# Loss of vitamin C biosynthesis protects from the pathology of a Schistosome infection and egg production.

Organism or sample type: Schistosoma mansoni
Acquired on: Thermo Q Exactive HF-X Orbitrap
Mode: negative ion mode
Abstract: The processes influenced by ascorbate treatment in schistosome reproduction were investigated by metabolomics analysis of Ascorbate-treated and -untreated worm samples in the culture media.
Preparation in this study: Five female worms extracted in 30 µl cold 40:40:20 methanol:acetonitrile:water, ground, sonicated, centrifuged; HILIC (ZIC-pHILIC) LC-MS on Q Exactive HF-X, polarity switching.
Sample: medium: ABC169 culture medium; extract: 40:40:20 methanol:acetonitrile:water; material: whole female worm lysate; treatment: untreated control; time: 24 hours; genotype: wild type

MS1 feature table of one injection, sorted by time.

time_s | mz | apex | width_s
379 | 258.182 | 2.2e5 | 17
379 | 127.015 | 1.9e5 | 45
380 | 114.079 | 2.6e6 | 9
380 | 114.058 | 2.1e6 | 6
380 | 237.098 | 8.3e5 | 12
380 | 114.059 | 5.8e5 | 10
380 | 143.108 | 2.5e5 | 17
380 | 176.056 | 2.5e5 | 19
380 | 144.992 | 1.9e5 | 32
380 | 156.067 | 1.9e5 | 19
380 | 455.181 | 1.5e5 | 6
381 | 114.079 | 2.2e6 | 9
381 | 114.054 | 1.6e6 | 7
381 | 514.149 | 3.9e5 | 19
381 | 571.104 | 2.4e5 | 16
381 | 249.920 | 2.2e5 | 14
381 | 120.035 | 1.4e5 | 16
383 | 112.040 | 6.4e5 | 17
383 | 176.826 | 4.8e5 | 7
383 | 282.033 | 2.7e5 | 28
383 | 86.025 | 2.6e5 | 24
383 | 277.074 | 2.5e5 | 14
383 | 165.075 | 1.8e5 | 17
383 | 127.897 | 1.4e5 | 42
383 | 156.993 | 1.2e5 | 9
383 | 77.818 | 1.2e5 | 25
384 | 270.102 | 5.8e5 | 93
384 | 225.402 | 5.1e5 | 19
384 | 515.142 | 3.6e5 | 20
385 | 513.145 | 2.4e6 | 18
385 | 157.087 | 5.2e5 | 65
385 | 424.144 | 2.5e5 | 9
385 | 162.020 | 1.3e5 | 28
385 | 171.831 | 1.2e5 | 10
386 | 417.155 | 2.0e6 | 12
386 | 238.091 | 9.8e5 | 15
386 | 773.227 | 4.2e5 | 15
386 | 494.194 | 2.4e5 | 24
386 | 377.090 | 2.2e5 | 10
386 | 323.079 | 2.0e5 | 7
